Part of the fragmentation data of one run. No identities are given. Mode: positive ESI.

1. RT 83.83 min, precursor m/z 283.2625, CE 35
mz,intensity
265.229,100
247.155,46
225.211,31
135.096,9
194.938,6
174.980,6
149.057,6
183.086,6
101.026,6
165.212,6
93.051,5
141.022,5
120.878,5
109.129,5
163.203,5
199.196,4
239.255,4
123.133,4

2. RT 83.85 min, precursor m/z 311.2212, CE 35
mz,intensity
293.143,100
275.218,10
163.105,8
239.288,7
211.152,6
177.172,6
253.101,5
125.031,5
206.152,5
179.214,4
250.181,3
283.154,3
139.152,3
154.931,2
236.963,2
246.988,1

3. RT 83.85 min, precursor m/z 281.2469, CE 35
mz,intensity
265.230,100
247.300,28
224.980,15
94.999,7
182.799,6
135.073,6
163.146,5
260.804,5
109.095,5
120.933,4
114.995,4
155.012,3
169.038,3
181.118,3
106.856,3
219.217,3
239.293,3
213.161,3

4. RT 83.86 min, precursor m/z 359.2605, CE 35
mz,intensity
342.341,100
311.005,35
275.215,33
251.211,29
144.955,15
286.302,15
235.093,13
325.129,12
150.908,11
167.111,11
343.159,11
158.955,10
197.164,7
173.121,6
341.353,6
329.141,6
210.972,5
207.050,5

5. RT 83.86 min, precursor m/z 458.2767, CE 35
mz,intensity
440.314,100
412.154,38
344.214,35
287.073,28
381.223,26
296.878,23
346.725,23
441.279,22
356.286,19
409.163,16
439.254,11
417.267,10
408.144,8
140.987,7
211.972,6
151.160,6

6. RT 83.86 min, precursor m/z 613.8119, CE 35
mz,intensity
596.422,100
399.423,29
310.105,27
234.201,26
595.282,23
507.693,18
469.326,15
347.225,14
443.299,13
224.897,10
401.267,9
535.622,7

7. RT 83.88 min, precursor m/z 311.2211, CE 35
mz,intensity
293.153,100
275.319,13
253.207,7
211.114,4
181.111,3
197.126,2
195.109,2
225.014,2
265.168,2
241.263,1
154.822,1
166.983,1
283.138,1
193.065,1
209.200,1
182.841,1

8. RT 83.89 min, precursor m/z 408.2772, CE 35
mz,intensity
390.462,100
399.837,55
341.291,44
391.231,42
268.982,15
389.657,15
287.290,12
355.404,12
283.320,12
271.260,11
373.109,10
153.099,10
261.278,8
263.059,8
151.070,7
177.162,7
185.115,7
370.942,6

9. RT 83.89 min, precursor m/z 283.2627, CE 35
mz,intensity
265.224,100
114.871,16
211.082,15
88.979,15
224.998,12
196.803,12
131.030,12
237.001,9
155.186,7
84.957,5
182.992,4
247.946,4
209.883,4
179.202,4
255.060,4
137.069,3
141.133,3
95.120,2

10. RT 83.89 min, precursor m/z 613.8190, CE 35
mz,intensity
596.458,100
279.232,63
595.830,55
515.568,27
457.463,25
439.414,25
357.076,19
489.398,16
280.940,10
568.891,9
558.575,9
554.469,7
555.251,6
551.461,6
499.209,5

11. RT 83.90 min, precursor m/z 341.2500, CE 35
mz,intensity
324.313,100
293.179,10
248.157,7
311.065,7
325.201,4
152.935,2
232.251,2
134.973,1
297.133,1
116.943,1
144.183,1
314.193,1
246.925,1
156.895,1
298.328,1
307.252,1
174.959,1
106.930,1

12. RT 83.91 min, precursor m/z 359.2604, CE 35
mz,intensity
341.326,100
251.225,17
265.303,10
323.378,3
328.394,3
273.917,3
135.165,3
121.084,2
237.285,2
318.104,1
314.262,1
228.979,1
315.205,1
213.244,1

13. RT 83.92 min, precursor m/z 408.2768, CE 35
mz,intensity
390.463,100
373.219,66
367.113,41
323.322,39
211.138,20
391.398,16
292.291,16
164.894,13
215.084,12
259.125,11
231.179,9
318.879,5
258.319,5
183.127,4
308.097,4
359.253,4

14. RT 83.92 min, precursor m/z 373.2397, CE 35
mz,intensity
355.180,100
279.111,29
281.314,12
337.239,11
173.015,8
160.845,7
187.003,6
327.342,6
229.082,5
313.254,5
273.309,4
295.038,4
211.173,3
227.260,3
356.295,3
316.316,3
319.152,3
284.228,3

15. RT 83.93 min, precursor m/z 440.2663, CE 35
mz,intensity
422.297,100
346.291,34
203.188,29
387.009,28
235.063,22
395.295,22
391.076,18
307.899,17
348.302,16

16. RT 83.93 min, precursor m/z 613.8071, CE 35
mz,intensity
353.201,100
525.347,68
174.059,64
358.233,59
564.263,48
553.384,37
464.279,36
495.455,36
595.286,22
596.482,18

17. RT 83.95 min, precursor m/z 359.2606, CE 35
mz,intensity
341.345,100
251.239,26
265.132,12
340.693,9
247.197,4
219.002,4
323.297,3
327.384,2
350.689,2
267.290,1
245.140,1
232.846,1
299.373,1
315.369,1

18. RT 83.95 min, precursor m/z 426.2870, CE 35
mz,intensity
408.264,100
411.239,33
409.211,29
390.942,19
362.923,18
332.197,15
417.371,12
394.949,10
312.154,9
364.422,8
230.860,8
379.856,8
397.152,7
230.212,7
393.120,7
385.256,7
284.073,6
326.164,6

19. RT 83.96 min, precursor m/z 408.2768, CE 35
mz,intensity
390.437,100
341.337,74
318.844,47
391.193,26
323.222,18
373.205,18
265.082,17
359.197,16
156.946,16
363.662,10
202.948,9
269.301,9
355.403,8
133.065,8
271.162,8
161.036,7
315.255,7
267.312,7

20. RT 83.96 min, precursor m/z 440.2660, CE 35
mz,intensity
422.043,100
333.281,28
405.470,26
273.306,14
252.963,13
391.138,12
295.085,12
394.249,11
359.033,10
423.703,10
131.000,7
353.305,7
347.791,6
392.076,5
237.137,5
265.112,4
330.219,4
215.148,3

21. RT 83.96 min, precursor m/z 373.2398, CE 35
mz,intensity
355.240,100
279.145,21
281.178,19
311.342,14
169.119,9
265.239,9
337.048,9
185.179,5
269.307,5
245.078,5
301.245,4
272.827,4
155.135,4
171.058,4
323.707,4
356.309,4
172.909,4
222.241,4

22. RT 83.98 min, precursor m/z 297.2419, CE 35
mz,intensity
279.151,100
239.193,15
197.082,8
261.198,7
225.160,5
243.088,4
219.121,3
237.249,3
251.233,3
256.994,3
183.130,2
255.083,2
123.161,2
227.225,2
211.119,2
171.136,2
213.217,1
155.099,1

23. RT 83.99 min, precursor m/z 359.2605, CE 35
mz,intensity
341.269,100
265.192,8
323.053,4
187.174,3
122.851,3
247.109,2
342.025,2
301.918,2
133.071,2
325.285,2

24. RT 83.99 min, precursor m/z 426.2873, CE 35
mz,intensity
408.024,100
390.819,57
339.260,31
411.122,31
325.887,18
368.152,17
239.119,13
314.013,11
389.869,7
137.906,6
371.018,5
372.163,5
336.230,4
380.121,3
145.996,3

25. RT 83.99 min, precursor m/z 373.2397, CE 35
mz,intensity
355.254,100
264.963,29
279.041,17
337.258,15
281.273,15
301.119,14
336.324,11
331.658,9
169.100,8
269.111,8
229.081,7
267.189,6
203.115,6
327.344,6
157.008,5
328.124,5
197.214,5
356.062,4

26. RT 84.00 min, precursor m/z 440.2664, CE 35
mz,intensity
422.186,100
256.280,30
399.314,21
414.396,15
386.978,7
333.925,7
211.078,7
370.980,6
396.840,5

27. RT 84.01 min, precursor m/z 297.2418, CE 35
mz,intensity
279.245,100
239.106,8
237.270,6
251.126,5
199.182,5
197.041,4
183.061,3
211.247,3
203.190,2
221.161,2
233.239,2
153.033,2
256.738,1
255.105,1
243.214,1
155.040,1
261.148,1
168.836,1

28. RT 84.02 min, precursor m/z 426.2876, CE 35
mz,intensity
408.243,100
152.976,14
357.200,13
391.338,11
326.103,10
368.121,10
280.971,9
365.222,7
312.279,7
336.254,6
340.230,6
161.105,6
407.165,6
274.138,5
392.147,5
267.116,4
282.900,4
155.145,4

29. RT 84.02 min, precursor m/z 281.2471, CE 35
mz,intensity
263.298,100
245.283,88
163.188,40
250.010,27
225.185,18
149.068,14
204.957,13
154.964,12
175.037,11
140.933,8
189.049,7
199.083,7
109.023,7
179.005,7
136.934,6
124.992,6
153.046,5
203.182,5

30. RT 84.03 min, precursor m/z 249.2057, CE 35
mz,intensity
173.015,100
230.977,9
174.936,6
213.055,5
117.129,5
146.846,4
114.144,4
148.954,4
164.906,3
193.161,3
207.091,2
134.956,2
108.985,2
139.122,2
132.924,2
160.867,1
180.886,1

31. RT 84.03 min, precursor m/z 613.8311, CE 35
mz,intensity
596.312,100
595.186,74
578.101,27
550.557,26
471.743,26
390.746,25
587.216,21
309.185,19
527.603,18
589.534,16
279.244,15
347.138,13
383.766,13
381.152,12
474.042,11
266.924,9
265.205,9
441.478,8

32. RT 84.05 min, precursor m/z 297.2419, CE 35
mz,intensity
279.159,100
239.131,13
225.139,6
211.153,5
197.002,5
243.286,3
227.232,3
213.228,3
237.143,3
261.253,3
151.009,2
123.081,2
142.843,2
168.992,2
139.096,2
95.097,1
183.167,1
192.803,1

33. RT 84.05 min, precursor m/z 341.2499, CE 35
mz,intensity
325.240,100
233.098,4
293.289,3
191.057,3
229.278,2
157.024,2
174.898,2
281.036,2
213.213,2
293.950,2
105.062,1

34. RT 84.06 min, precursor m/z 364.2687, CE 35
mz,intensity
345.708,100
147.130,94
336.269,81
355.430,65
328.779,53
323.121,46
259.127,35
243.937,34
133.117,27
213.190,25
131.044,24
275.290,23
171.008,23
343.108,23
321.166,23
318.982,22
110.989,22
261.171,21

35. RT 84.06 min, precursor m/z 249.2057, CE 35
mz,intensity
172.869,100
114.876,49
231.035,12
116.865,11
174.822,7
100.931,6
206.840,4
231.897,3
98.866,3
204.805,2
95.014,2
230.273,1
156.950,1
190.892,1
153.102,1
203.113,1
123.002,1
185.221,1

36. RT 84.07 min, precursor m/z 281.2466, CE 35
mz,intensity
263.246,100
245.178,70
239.259,20
199.161,17
183.027,17
175.158,15
163.026,13
211.225,9
124.929,8
206.943,8
223.124,7
147.085,6
149.163,6
197.187,6
236.880,5
95.113,5
189.197,4
137.039,4

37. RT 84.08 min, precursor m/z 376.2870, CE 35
mz,intensity
359.070,100
341.176,51
345.136,20
327.331,11
233.189,9
270.945,9
110.949,7
153.091,7
316.667,6
239.245,6
215.246,5
334.885,4
142.843,4
154.004,3
217.881,3
248.191,1

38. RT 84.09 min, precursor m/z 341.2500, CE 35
mz,intensity
325.215,100
307.246,7
301.131,2
231.200,2
161.056,1
312.071,1
249.114,1
121.068,1

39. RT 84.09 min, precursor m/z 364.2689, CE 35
mz,intensity
328.352,100
133.124,78
345.828,63
189.201,50
237.240,44
180.902,36
186.976,36
302.270,28
169.137,28
320.315,26
183.228,22
135.084,19
333.059,18
312.873,17
277.215,17
304.173,17
314.821,16
120.888,16

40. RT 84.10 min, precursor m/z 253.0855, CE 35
mz,intensity
235.270,100
177.076,27
109.034,22
216.907,18
112.980,17
151.004,10

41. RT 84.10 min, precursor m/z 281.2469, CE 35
mz,intensity
263.174,100
245.152,60
239.302,22
163.079,21
199.233,20
149.129,19
183.070,12
168.987,9
225.073,9
237.287,7
250.095,7
189.185,6
265.030,6
211.142,6
132.938,5
197.080,5
253.251,5
94.964,5

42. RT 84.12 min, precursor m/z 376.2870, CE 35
mz,intensity
341.366,100
358.969,67
269.271,25
329.974,17
317.393,13
335.039,11
328.918,7
146.091,6
283.320,5
331.227,5
236.898,4
279.132,3
328.072,3
311.141,3
170.840,2
320.321,2
177.190,2

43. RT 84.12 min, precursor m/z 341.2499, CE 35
mz,intensity
325.223,100
307.309,10
159.072,5
249.248,5
297.125,5
247.192,4
273.219,2
286.997,2
181.052,2
240.304,2
165.154,2
219.129,1
191.228,1
294.190,1
323.372,1

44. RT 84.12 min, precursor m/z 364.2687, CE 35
mz,intensity
345.936,100
347.324,41
329.122,30
127.024,28
320.228,25
112.945,21
123.083,18
225.168,18
139.108,16
295.049,16
302.363,14
322.959,12
189.159,11
142.944,10
166.796,8
297.329,7
318.279,7
197.912,6

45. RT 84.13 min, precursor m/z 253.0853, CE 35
mz,intensity
235.230,100
151.107,35
217.265,34
169.187,16
224.984,12
197.090,10
94.996,7
238.069,6
128.869,5
136.818,5
206.003,4
226.273,4
239.104,4
167.103,3
210.986,3
209.119,3
207.223,3
194.089,3

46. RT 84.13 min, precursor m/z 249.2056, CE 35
mz,intensity
172.943,100
231.243,13
174.797,10
100.910,3
132.949,3
186.085,2
221.880,2
178.977,2
119.129,1
192.938,1
203.080,1
158.993,1

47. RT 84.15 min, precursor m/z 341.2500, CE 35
mz,intensity
323.262,100
135.131,4
217.154,3
245.058,2
239.226,2
121.006,2
211.046,2
203.117,2
160.805,2
257.010,2
243.223,2
273.097,2
231.128,1
299.249,1
111.088,1
325.669,1
337.072,1
172.817,1

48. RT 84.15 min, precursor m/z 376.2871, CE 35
mz,intensity
341.208,100
359.043,49
140.827,13
323.401,6
327.170,5
345.280,5
257.790,4
308.278,3
253.113,2

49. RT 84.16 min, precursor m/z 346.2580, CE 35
mz,intensity
328.342,100
279.323,69
275.168,50
234.897,33
329.210,32
261.192,29
293.179,28
150.939,26
178.970,23
315.131,23
210.921,19
293.968,19
116.966,18
297.174,16
299.955,16
108.901,15
217.220,14
171.124,14

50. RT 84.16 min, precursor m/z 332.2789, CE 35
mz,intensity
314.968,100
236.848,79
193.058,62
296.783,60
183.058,55
156.852,40
123.096,26
151.088,26
121.028,23
194.826,22
173.111,22
197.172,21
133.077,21
234.106,15

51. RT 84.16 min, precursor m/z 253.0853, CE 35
mz,intensity
235.186,100
217.169,48
151.045,41
210.914,23
225.127,19
193.107,15
197.198,14
238.042,9
109.092,8
119.133,7
194.991,7
135.046,6
94.936,6
160.918,6
179.065,6
138.983,5
175.093,5
152.149,4

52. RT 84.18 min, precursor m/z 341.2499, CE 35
mz,intensity
323.272,100
247.285,4
231.100,3
217.209,3
135.040,3
243.033,3
187.164,2
176.955,2
305.179,2
160.934,2
299.169,2

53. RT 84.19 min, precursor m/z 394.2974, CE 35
mz,intensity
341.314,100
375.837,27
385.334,26
348.157,17
334.233,16
326.921,14
353.234,14
134.961,13
297.289,12
145.034,11
323.278,10
241.204,9
117.153,8
229.265,8
150.073,7
136.915,5
161.088,5
121.001,5

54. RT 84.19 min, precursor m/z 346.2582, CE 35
mz,intensity
328.167,100
329.192,92
293.035,57
275.326,48
310.206,47
152.865,38
211.108,31
149.155,30
235.759,23
314.893,17
151.129,16
316.749,15
233.147,14
209.196,13
168.836,9
253.265,9
135.009,9
296.104,9

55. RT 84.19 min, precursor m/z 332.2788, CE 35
mz,intensity
322.734,100
296.999,99
314.210,89
253.013,64
214.998,55
315.185,46
287.218,45
163.213,41
146.855,38
241.211,37
223.266,33
120.982,32
183.207,32
167.134,28
275.211,24
180.175,23
298.252,23
278.159,21

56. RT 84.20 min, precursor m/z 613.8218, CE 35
mz,intensity
595.498,100
596.340,93
582.300,93
574.974,67
491.285,54
455.439,53
578.232,45
292.977,38
469.316,34
411.305,33
540.495,32
395.196,27
495.716,26
364.741,23
432.796,23
352.386,21
403.191,19
379.438,16

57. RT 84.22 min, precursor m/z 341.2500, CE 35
mz,intensity
323.325,100
216.959,5
305.244,4
135.063,4
247.176,4
173.190,3
156.956,3
149.079,3
108.962,3
161.133,3
121.048,2
143.070,2
241.165,2
273.264,2
146.891,2
245.003,2
218.958,2
211.028,1

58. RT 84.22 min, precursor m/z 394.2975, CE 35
mz,intensity
341.336,100
353.100,26
345.176,25
359.023,20
271.298,14
375.106,12
338.886,11
249.015,7
295.369,7
298.098,7
193.120,6
318.337,5
255.115,5
340.068,5
369.288,5
204.967,5
310.384,4
248.081,4

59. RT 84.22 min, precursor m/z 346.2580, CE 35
mz,intensity
328.220,100
329.085,79
279.292,63
267.172,30
293.259,26
197.148,24
112.943,23
228.930,22
149.040,21
296.788,20
151.092,19
226.210,18
169.899,17
265.227,16
109.025,15
275.268,15
300.251,14
209.089,12

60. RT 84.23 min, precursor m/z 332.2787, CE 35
mz,intensity
279.161,100
227.152,68
255.218,50
200.959,49
287.901,38
165.032,37
309.815,35
172.936,27
313.812,26
300.903,24
278.209,19
314.873,15

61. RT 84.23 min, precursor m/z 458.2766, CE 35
mz,intensity
409.243,100
441.150,61
186.908,58
423.217,58
157.862,29
427.119,23
383.052,22
412.261,21
265.768,19
207.048,12
269.252,11
417.067,10

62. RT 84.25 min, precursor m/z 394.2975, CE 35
mz,intensity
341.198,100
186.949,24
377.440,23
350.674,22
359.099,19
149.843,13
348.010,11
154.925,9
360.135,9
353.438,9
173.073,9
364.702,8
342.761,8
376.700,7
315.332,6
213.160,6
345.357,5
230.848,4

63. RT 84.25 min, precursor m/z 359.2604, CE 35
mz,intensity
342.291,100
350.713,17
135.055,16
170.187,15
124.989,13
251.168,12
296.875,11
189.128,11
310.672,10
149.031,10
282.263,9
239.036,9
325.303,8
322.232,8
343.337,7
146.988,7
235.004,7
136.961,6

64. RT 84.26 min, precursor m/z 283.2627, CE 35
mz,intensity
265.169,100
135.049,13
247.228,12
149.044,7
177.199,7
121.000,6
109.050,6
225.107,5
165.069,5
210.812,5
237.102,5
241.276,5
94.857,4
101.012,4
223.105,4
115.001,3
266.754,3
255.788,3

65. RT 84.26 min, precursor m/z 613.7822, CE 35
mz,intensity
596.239,100
556.375,40
595.270,25
577.448,19
532.433,16
268.973,14
441.250,12
469.265,10
565.421,10
442.149,8
456.370,8
579.805,7
526.779,7
568.542,6
547.198,5
252.202,5
191.164,4
433.735,4

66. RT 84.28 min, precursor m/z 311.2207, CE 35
mz,intensity
293.118,100
275.158,10
253.210,6
225.045,4
191.181,3
140.992,3
183.009,3
129.013,2
142.910,2
209.208,2
223.245,2
238.998,2
170.998,2
210.899,2
235.127,2
265.212,2
180.990,1
162.912,1

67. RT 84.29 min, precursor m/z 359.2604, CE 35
mz,intensity
342.216,100
311.185,22
266.250,14
237.120,14
193.238,14
342.870,13
324.297,12
248.225,12
328.362,12
165.046,12
153.103,10
190.994,7
269.148,7
188.108,6
257.281,5
333.305,5
275.223,5
124.978,5

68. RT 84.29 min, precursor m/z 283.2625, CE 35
mz,intensity
265.295,100
155.183,21
95.023,14
135.059,9
120.961,7
118.985,4
241.176,4
239.022,4
136.841,4
184.908,3
122.968,3
135.899,3
205.207,2
168.915,2
199.076,2
161.193,2
110.885,2
221.974,1

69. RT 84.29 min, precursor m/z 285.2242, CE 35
mz,intensity
267.320,100
155.045,10
171.021,8
141.068,7
207.119,7
113.924,6
205.115,6
240.977,5
142.868,4
128.983,3
183.156,2
239.136,2
225.010,2
248.810,1
126.845,1
185.100,1
93.049,1

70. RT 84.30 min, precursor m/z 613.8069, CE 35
mz,intensity
596.360,100
595.637,61
339.210,36
553.561,34
554.447,19
334.868,18
578.503,18
570.395,17
350.977,17
461.072,15
527.150,14
569.191,13
535.817,12
253.137,11
556.824,10
549.520,10
567.782,6
358.025,6

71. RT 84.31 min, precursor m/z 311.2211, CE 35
mz,intensity
293.247,100
275.299,12
253.220,5
225.140,4
143.043,3
269.219,3
283.108,3
211.180,2
168.994,2
181.155,2
139.146,2
148.950,2
195.067,1
233.171,1
111.058,1
171.124,1
249.055,1
227.201,1

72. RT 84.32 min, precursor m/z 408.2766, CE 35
mz,intensity
390.374,100
298.952,23
391.073,21
372.748,18
367.258,18
241.275,15
359.122,15
267.144,14
381.695,14
288.845,11
197.139,11
380.670,11
363.106,11
211.090,8
217.006,7
163.045,6
134.987,6
332.383,6

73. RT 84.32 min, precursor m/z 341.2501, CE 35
mz,intensity
324.341,100
293.268,18
310.947,11
306.131,9
206.813,6
307.143,5
149.013,5
152.021,4
246.088,4
325.149,4
218.046,4
197.110,3
136.134,3
224.072,3
297.176,3
333.336,3
157.994,3
165.175,3

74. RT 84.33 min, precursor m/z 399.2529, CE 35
mz,intensity
381.363,100
311.274,91
283.278,79
297.370,60
255.210,45
325.259,42
363.277,31
195.150,26
355.277,22
353.328,21
241.194,19
254.221,18
185.139,16
181.198,15
268.160,14
371.313,13
210.917,12
285.135,10

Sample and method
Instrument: LTQ-FT (Thermo Fisher Scientific)
Sample: blank or medium control
Data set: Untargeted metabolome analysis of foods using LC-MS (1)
